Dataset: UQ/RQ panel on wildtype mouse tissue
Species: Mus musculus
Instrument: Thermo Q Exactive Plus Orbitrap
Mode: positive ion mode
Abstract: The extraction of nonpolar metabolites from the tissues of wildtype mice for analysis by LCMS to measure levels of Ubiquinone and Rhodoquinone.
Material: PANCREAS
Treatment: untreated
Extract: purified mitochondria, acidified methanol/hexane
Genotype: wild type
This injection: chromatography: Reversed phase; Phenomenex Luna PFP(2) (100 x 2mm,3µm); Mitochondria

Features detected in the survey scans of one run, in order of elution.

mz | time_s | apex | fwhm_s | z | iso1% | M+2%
834.520 | 55 | 3.6e4 | 1 | - | - | -
944.480 | 55 | 2.3e4 | 3 | 1 | 77 | -
926.523 | 55 | 4.4e4 | 10 | - | - | -
834.529 | 55 | 3.7e4 | 1 | - | - | -
832.599 | 56 | 2.3e4 | 2 | 1 | 46 | -
777.554 | 56 | 2.3e4 | 4 | - | - | -
751.536 | 56 | 2.8e4 | 1 | - | - | -
943.489 | 56 | 3.0e4 | 20 | - | - | -
830.562 | 56 | 2.3e4 | 14 | - | - | -
731.596 | 56 | 3.6e4 | 2 | - | - | -
854.588 | 56 | 3.4e4 | 20 | - | - | -
878.563 | 56 | 3.6e4 | 3 | - | - | -
835.523 | 56 | 2.1e4 | 1 | - | - | -
772.606 | 57 | 4.8e4 | 7 | - | - | -
878.548 | 57 | 3.0e4 | 1 | - | - | -
892.476 | 57 | 2.5e4 | 2 | - | - | -
850.568 | 57 | 2.9e4 | 10 | - | - | -
817.657 | 57 | 2.5e4 | 2 | - | - | -
631.558 | 57 | 2.4e4 | 17 | - | - | -
773.619 | 57 | 2.2e4 | 2 | - | - | -
890.594 | 58 | 2.8e4 | 1 | - | - | -
929.588 | 58 | 2.7e4 | 2 | - | - | -
891.472 | 58 | 3.0e4 | 5 | - | - | -
737.579 | 58 | 2.2e4 | 18 | - | - | -
601.524 | 58 | 2.2e4 | 1 | - | - | -
820.593 | 58 | 3.7e4 | 4 | - | - | -
832.588 | 58 | 2.2e4 | 6 | - | - | -
850.563 | 58 | 2.8e4 | 1 | - | - | -
907.623 | 58 | 4.2e4 | 1 | - | - | -
752.557 | 58 | 3.6e4 | 30 | - | - | -
944.489 | 58 | 2.1e4 | 1 | - | - | -
777.563 | 59 | 2.8e4 | 3 | 1 | 63 | -
731.592 | 59 | 4.3e4 | 69 | - | - | -
601.513 | 59 | 2.1e4 | 5 | - | - | -
907.595 | 59 | 5.5e4 | 2 | - | - | -
834.519 | 59 | 3.9e4 | 12 | - | - | -
881.491 | 59 | 3.5e4 | 3 | - | - | -
776.558 | 59 | 5.3e4 | 10 | - | - | -
928.585 | 59 | 3.7e4 | 2 | - | - | -
878.544 | 59 | 3.4e4 | 3 | - | - | -
835.606 | 59 | 2.5e4 | 2 | - | - | -
893.472 | 59 | 2.3e4 | 5 | - | - | -
814.648 | 59 | 7.3e4 | 2 | - | - | -
688.517 | 59 | 2.6e4 | 1 | - | - | -
926.518 | 60 | 4.1e4 | 2 | - | - | -
817.673 | 60 | 3.1e4 | 1 | - | - | -
892.479 | 60 | 2.2e4 | 2 | - | - | -
929.602 | 60 | 2.7e4 | 4 | 1 | 58 | -
832.600 | 60 | 2.2e4 | 2 | - | - | -
733.554 | 61 | 3.5e4 | 7 | - | - | -
881.489 | 61 | 3.1e4 | 1 | - | - | -
722.494 | 61 | 3.6e4 | 4 | - | - | -
884.533 | 61 | 2.3e4 | 19 | - | - | -
907.621 | 61 | 4.9e4 | 2 | - | - | -
850.572 | 61 | 2.7e4 | 3 | 1 | 56 | -
928.609 | 62 | 3.9e4 | 3 | - | - | -
797.592 | 62 | 2.2e4 | 2 | - | - | -
601.522 | 62 | 2.1e4 | 2 | - | - | -
759.220 | 62 | 5.4e4 | 99 | - | - | -
892.454 | 62 | 2.3e4 | 1 | - | - | -
805.562 | 62 | 2.3e4 | 7 | - | - | -
688.519 | 62 | 5.2e4 | 4 | 1 | 32 | -
907.595 | 63 | 4.3e4 | 1 | - | - | -
881.516 | 63 | 3.0e4 | 5 | - | - | -
836.418 | 63 | 3.2e4 | 1 | - | - | -
817.681 | 63 | 2.6e4 | 2 | - | - | -
776.557 | 63 | 4.0e4 | 5 | 1 | 51 | -
749.601 | 63 | 2.9e4 | 7 | - | - | -
678.478 | 63 | 4.2e4 | 6 | - | - | -
907.623 | 63 | 5.1e4 | 13 | 1 | 25 | -
772.610 | 63 | 4.5e4 | 4 | 1 | 54 | -
861.518 | 64 | 3.7e4 | 15 | - | - | -
882.508 | 64 | 2.4e4 | 4 | - | - | -
644.496 | 64 | 6.6e4 | 5 | - | - | -
600.464 | 64 | 6.1e4 | 1 | - | - | -
928.610 | 64 | 4.0e4 | 3 | - | - | -
881.489 | 64 | 3.2e4 | 3 | - | - | -
836.417 | 65 | 3.3e4 | 2 | - | - | -
864.553 | 65 | 3.4e4 | 20 | - | - | -
850.558 | 65 | 2.6e4 | 2 | - | - | -
634.454 | 65 | 4.2e4 | 4 | 1 | 38 | -
850.575 | 65 | 2.6e4 | 3 | - | - | -
929.594 | 66 | 2.3e4 | 4 | 1 | 68 | -
891.472 | 66 | 3.0e4 | 10 | - | - | -
835.604 | 66 | 2.6e4 | 12 | - | - | -
601.474 | 66 | 2.3e4 | 4 | - | - | -
773.605 | 66 | 2.6e4 | 2 | - | - | -
758.226 | 66 | 7.2e4 | 101 | - | - | -
892.455 | 67 | 2.5e4 | 4 | - | - | -
820.568 | 67 | 2.6e4 | 1 | - | - | -
944.487 | 67 | 2.5e4 | 10 | - | - | -
835.527 | 67 | 2.4e4 | 2 | - | - | -
745.568 | 67 | 2.7e4 | 17 | - | - | -
928.611 | 68 | 4.1e4 | 15 | - | - | -
878.564 | 68 | 3.3e4 | 1 | - | - | -
881.491 | 68 | 3.0e4 | 1 | 1 | 56 | -
797.578 | 68 | 2.3e4 | 10 | - | - | -
926.525 | 68 | 4.3e4 | 13 | - | - | -
826.573 | 68 | 2.3e4 | 5 | - | - | -
772.608 | 68 | 5.4e4 | 15 | - | - | -
708.504 | 68 | 2.6e4 | 1 | - | - | -
837.428 | 68 | 2.8e4 | 1 | - | - | -
702.541 | 69 | 4.2e4 | 7 | - | - | -
881.515 | 69 | 2.8e4 | 2 | - | - | -
817.685 | 69 | 2.5e4 | 1 | - | - | -
749.621 | 70 | 3.0e4 | 2 | - | - | -
850.567 | 70 | 2.9e4 | 6 | 1 | 55 | -
776.564 | 70 | 4.1e4 | 1 | - | - | -
828.519 | 70 | 2.3e4 | 5 | - | - | -
836.417 | 70 | 3.3e4 | 2 | - | - | -
600.501 | 70 | 3.0e4 | 2 | - | - | -
805.559 | 70 | 2.3e4 | 12 | - | - | -
816.686 | 70 | 6.0e4 | 8 | - | - | -
907.595 | 70 | 5.3e4 | 2 | - | - | -
881.490 | 70 | 3.2e4 | 4 | - | - | -
817.592 | 70 | 2.7e4 | 2 | - | - | -
815.553 | 70 | 2.6e4 | 4 | - | - | -
773.615 | 70 | 2.2e4 | 1 | - | - | -
933.536 | 70 | 2.4e4 | 18 | - | - | -
749.601 | 70 | 3.0e4 | 5 | - | - | -
817.660 | 70 | 2.3e4 | 4 | - | - | -
929.608 | 70 | 2.2e4 | 1 | - | - | -
878.550 | 71 | 3.1e4 | 2 | - | - | -
932.497 | 71 | 2.3e4 | 1 | - | - | -
658.510 | 71 | 6.2e4 | 3 | 1 | 44 | -
708.506 | 71 | 2.5e4 | 1 | - | - | -
944.477 | 71 | 2.2e4 | 3 | 1 | 88 | -
817.679 | 71 | 2.9e4 | 1 | - | - | -
875.733 | 71 | 2.4e4 | 15 | - | - | -
814.546 | 72 | 7.4e4 | 83 | - | - | -
834.530 | 72 | 3.3e4 | 1 | - | - | -
872.566 | 72 | 3.1e4 | 38 | - | - | -
927.519 | 72 | 2.1e4 | 1 | - | - | -
804.554 | 72 | 3.5e4 | 6 | - | - | -
742.546 | 72 | 2.4e4 | 18 | - | - | -
929.588 | 72 | 2.4e4 | 1 | - | - | -
882.510 | 72 | 2.3e4 | 2 | - | - | -
601.515 | 72 | 2.1e4 | 12 | 1 | 41 | -
884.524 | 72 | 2.2e4 | 1 | - | - | -
834.517 | 72 | 3.6e4 | 2 | - | - | -
826.573 | 72 | 2.1e4 | 1 | - | - | -
777.555 | 72 | 2.6e4 | 29 | - | - | -
817.677 | 73 | 2.9e4 | 1 | - | - | -
832.591 | 73 | 2.3e4 | 4 | - | - | -
828.507 | 73 | 2.2e4 | 1 | - | - | -
875.738 | 73 | 2.2e4 | 2 | - | - | -
733.559 | 73 | 2.3e4 | 4 | - | - | -
794.570 | 74 | 3.7e4 | 42 | - | - | -
881.514 | 74 | 2.4e4 | 1 | - | - | -
631.555 | 74 | 2.3e4 | 3 | 1 | 36 | -
835.536 | 74 | 2.2e4 | 3 | - | - | -
816.685 | 74 | 5.9e4 | 6 | - | - | -
929.598 | 74 | 2.3e4 | 3 | - | - | -
832.597 | 74 | 2.3e4 | 2 | - | - | -
926.521 | 75 | 4.0e4 | 6 | - | - | -
912.584 | 75 | 3.3e4 | 46 | - | - | -
749.626 | 75 | 2.6e4 | 2 | - | - | -
864.545 | 75 | 2.4e4 | 1 | - | - | -
656.567 | 75 | 2.3e4 | 78 | - | - | -
773.617 | 75 | 2.1e4 | 2 | - | - | -
749.611 | 75 | 2.4e4 | 2 | - | - | -
932.500 | 75 | 2.2e4 | 2 | - | - | -
773.606 | 75 | 2.4e4 | 8 | - | - | -
836.417 | 76 | 3.1e4 | 1 | - | - | -
834.518 | 76 | 2.9e4 | 1 | - | - | -
892.456 | 76 | 2.6e4 | 5 | - | - | -
815.683 | 76 | 6.7e4 | 42 | - | - | -
903.590 | 76 | 3.5e4 | 9 | - | - | -
861.524 | 77 | 3.4e4 | 2 | - | - | -
815.553 | 77 | 2.8e4 | 12 | - | - | -
719.547 | 77 | 3.3e4 | 62 | - | - | -
820.585 | 77 | 2.6e4 | 10 | - | - | -
631.556 | 77 | 2.2e4 | 2 | - | - | -
836.417 | 77 | 3.2e4 | 2 | - | - | -
850.565 | 77 | 2.8e4 | 5 | - | - | -
749.603 | 77 | 2.7e4 | 2 | - | - | -
773.615 | 78 | 2.2e4 | 2 | - | - | -
926.522 | 78 | 3.6e4 | 2 | - | - | -
892.479 | 78 | 2.6e4 | 2 | - | - | -
816.684 | 78 | 6.5e4 | 7 | - | - | -
861.520 | 78 | 3.3e4 | 11 | - | - | -
820.576 | 78 | 2.5e4 | 2 | - | - | -
826.569 | 78 | 2.4e4 | 2 | 1 | 50 | -
875.732 | 78 | 2.1e4 | 10 | - | - | -
886.555 | 78 | 3.8e4 | 13 | - | - | -
929.596 | 79 | 2.5e4 | 2 | - | - | -
828.525 | 79 | 2.2e4 | 20 | - | - | -
932.531 | 79 | 2.6e4 | 2 | - | - | -
813.701 | 79 | 4.4e4 | 1 | - | - | -
932.517 | 79 | 2.6e4 | 4 | - | - | -
797.580 | 79 | 2.4e4 | 7 | - | - | -
836.417 | 79 | 3.4e4 | 1 | - | - | -
826.575 | 79 | 2.4e4 | 2 | - | - | -
850.574 | 80 | 2.6e4 | 3 | - | - | -
773.609 | 80 | 2.2e4 | 3 | - | - | -
943.488 | 80 | 2.6e4 | 12 | - | - | -
929.579 | 80 | 2.3e4 | 2 | - | - | -
820.584 | 80 | 2.7e4 | 1 | - | - | -
878.564 | 81 | 3.0e4 | 3 | - | - | -
864.552 | 81 | 3.0e4 | 9 | - | - | -
